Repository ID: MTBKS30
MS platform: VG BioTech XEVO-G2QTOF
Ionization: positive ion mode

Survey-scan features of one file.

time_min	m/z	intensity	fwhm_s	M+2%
11.52	631.115	1.2e2	11	-
11.52	409.285	1.1e2	6	-
11.56	942.615	3.4e2	7	-
11.56	335.191	2.7e2	13	-
11.56	254.159	2.6e2	8	-
11.56	371.314	2.3e2	6	-
11.56	941.642	1.9e2	11	-
11.56	855.579	1.9e2	4	-
11.56	251.181	1.3e2	7	-
11.57	289.140	3.2e2	8	-
11.57	810.555	2.6e2	8	-
11.57	479.830	1.6e2	11	-
11.57	275.122	1.0e2	13	-
11.58	70.067	1.6e2	5	-
11.58	832.630	1.5e2	8	-
11.58	534.312	1.4e2	10	-
11.58	363.161	1.2e2	7	-
11.58	59.060	1.1e2	8	-
11.59	236.963	3.3e2	7	-
11.59	568.476	3.2e2	2	-
11.59	612.503	3.1e2	4	-
11.59	854.582	2.9e2	8	-
11.59	700.555	2.8e2	3	-
11.59	100.075	2.2e2	14	-
11.59	788.614	1.4e2	11	-
11.59	235.139	1.0e2	14	-
11.60	104.103	2.6e2	10	-
11.60	941.600	2.2e2	15	-
11.60	512.305	1.8e2	14	-
11.60	136.023	1.8e2	3	-
11.60	170.101	1.7e2	7	-
11.60	744.561	1.5e2	6	-
11.60	480.419	1.4e2	4	-
11.60	635.452	1.1e2	7	-
11.61	458.333	2.0e2	3	-
11.61	744.592	1.6e2	12	-
11.61	184.983	1.5e2	4	-
11.61	182.188	1.2e2	4	-
11.61	679.354	1.2e2	6	-
11.61	363.155	1.1e2	3	-
11.61	111.089	1.0e2	9	-
11.62	490.293	2.4e2	10	-
11.62	198.150	2.0e2	6	-
11.62	338.337	1.9e2	4	-
11.62	525.234	1.9e2	4	-
11.62	700.569	1.1e2	6	-
11.63	279.094	2.0e2	7	-
11.63	129.107	1.9e2	11	-
11.63	234.969	1.7e2	5	-
11.63	347.190	1.3e2	14	-
11.63	811.544	1.1e2	8	-
11.64	413.305	3.2e2	7	-
11.64	419.315	2.7e2	2	-
11.64	367.190	2.6e2	11	-
11.64	129.110	2.0e2	8	-
11.64	722.476	1.5e2	6	-
11.64	767.490	1.3e2	8	-
11.65	353.200	2.0e2	8	-
11.65	722.498	2.0e2	6	-
11.65	457.341	1.8e2	5	-
11.65	368.187	1.5e2	3	-
11.65	480.433	1.3e2	6	-
11.68	200.165	3.2e2	13	-
11.70	391.286	1.2e2	6	-
11.71	367.183	3.2e2	5	-
11.71	399.193	2.6e2	6	-
11.71	568.470	2.5e2	3	-
11.71	124.091	1.7e2	11	-
11.71	122.924	1.4e2	4	-
11.72	254.155	3.4e2	11	-
11.72	353.208	2.2e2	12	-
11.72	420.314	1.9e2	3	-
11.72	338.344	1.7e2	5	-
11.72	207.156	1.4e2	8	-
11.72	399.174	1.3e2	4	-
11.73	351.193	3.0e2	13	-
11.73	226.179	2.0e2	6	-
11.73	144.129	1.2e2	8	-
11.73	149.020	1.2e2	19	-
11.74	139.914	1.6e2	11	-
11.74	422.304	1.5e2	5	-
11.74	411.215	1.2e2	11	-
11.74	184.980	1.2e2	12	-
11.74	170.099	1.1e2	3	-
11.75	234.971	1.8e2	3	-
11.75	112.017	1.8e2	3	-
11.75	525.215	1.3e2	9	-
11.76	365.182	1.6e2	12	-
11.76	545.370	1.4e2	6	-
11.76	385.125	1.2e2	4	-
11.76	189.962	1.1e2	11	-
11.77	136.021	1.8e2	16	-
11.77	235.178	1.8e2	5	-
11.77	140.110	1.4e2	5	-
11.78	240.159	2.3e2	15	-
11.78	351.174	1.2e2	5	-
11.79	233.080	2.5e2	9	-
11.79	363.147	2.3e2	5	-
11.82	170.094	2.5e2	5	-
11.82	201.128	1.4e2	9	-
11.82	321.125	1.3e2	6	-
11.82	365.150	1.0e2	6	-
11.83	637.417	3.2e2	11	-
11.83	171.146	3.2e2	4	-
11.83	234.959	2.9e2	7	-
11.83	187.123	1.7e2	7	-
11.83	129.106	1.7e2	7	-
11.83	255.156	1.1e2	6	-
11.84	231.102	1.3e2	13	-
11.84	385.196	1.1e2	10	-
11.84	111.094	1.1e2	7	-
11.85	814.512	3.1e2	5	29
11.85	638.412	1.9e2	8	-
11.85	122.925	1.3e2	4	-
11.85	275.131	1.3e2	7	-
11.86	792.552	1.9e2	7	-
11.86	279.089	1.5e2	3	-
11.86	433.328	1.0e2	3	-
11.87	365.164	2.1e2	7	-
11.87	381.171	1.7e2	14	-
11.87	88.076	1.4e2	28	-
11.87	347.189	1.2e2	8	-
11.88	141.959	3.0e2	14	-
11.88	813.518	1.9e2	7	-
11.88	363.166	1.1e2	7	-
11.88	189.957	1.1e2	8	-
11.89	100.075	2.2e2	11	-
11.90	184.986	2.4e2	15	-
11.90	109.021	1.5e2	5	-
11.90	281.300	1.4e2	5	-
11.90	925.647	1.3e2	7	-
11.90	226.185	1.2e2	7	-
11.92	89.507	2.0e2	9	-
11.92	353.206	1.6e2	6	-
11.92	153.127	1.4e2	7	-
11.92	337.216	1.4e2	20	-
11.95	526.319	2.9e2	9	-
11.95	365.170	2.8e2	9	-
11.95	548.333	2.2e2	6	-
11.95	969.651	2.1e2	5	-
11.95	201.133	1.1e2	6	-
11.95	970.641	1.0e2	12	-
11.96	185.136	1.1e2	7	-
11.97	504.298	2.3e2	7	-
11.97	794.544	2.1e2	9	-
11.97	482.294	1.5e2	7	-
11.97	1013.679	1.3e2	5	-
11.97	363.156	1.1e2	6	-
11.97	125.087	1.1e2	3	-
11.98	236.966	2.2e2	8	-
11.98	684.556	1.8e2	5	-
11.98	526.820	1.6e2	7	-
11.99	254.155	3.2e2	9	-
11.99	661.455	2.9e2	3	-
11.99	146.977	2.8e2	19	-
11.99	925.605	2.5e2	10	-
11.99	750.522	2.0e2	12	-
11.99	399.202	1.8e2	7	-
11.99	240.158	1.7e2	17	-
11.99	381.167	1.5e2	4	-
11.99	202.174	1.3e2	7	-
11.99	369.189	1.1e2	7	-
12.00	969.636	2.0e2	2	-
12.00	837.600	1.8e2	10	-
12.00	365.159	1.7e2	7	-
12.02	705.516	1.4e2	3	-
12.03	925.619	2.9e2	9	-
12.03	335.203	2.6e2	8	-
12.03	338.344	2.5e2	6	-
12.03	662.467	2.0e2	6	-
12.03	184.981	2.0e2	13	-
12.03	413.164	1.6e2	5	-
12.03	793.568	1.6e2	8	-
12.03	772.595	1.3e2	10	-
12.03	191.958	1.2e2	9	-
12.04	573.409	3.4e2	7	-
12.04	749.500	2.5e2	6	-
12.04	529.385	2.3e2	7	-
12.04	795.546	1.6e2	7	-
12.04	235.186	1.3e2	5	-
12.04	706.481	1.2e2	7	-
12.05	351.184	1.7e2	5	-
12.05	170.094	1.7e2	13	-
12.05	529.397	1.5e2	7	-
12.08	140.105	2.2e2	6	-
12.08	200.136	2.1e2	10	-
12.09	441.338	2.5e2	6	-
12.09	129.066	2.0e2	6	-
12.09	485.339	1.3e2	7	-
12.09	231.098	1.3e2	8	-
12.09	180.991	1.3e2	7	-
12.09	485.360	1.1e2	9	-
12.10	677.458	1.1e2	11	-
12.12	202.180	3.1e2	12	-
12.12	254.160	2.6e2	6	-
12.12	122.925	2.0e2	9	-
12.12	185.115	1.9e2	4	-
12.12	441.328	1.9e2	7	-
12.12	428.393	1.5e2	6	-
12.12	347.182	1.2e2	6	-
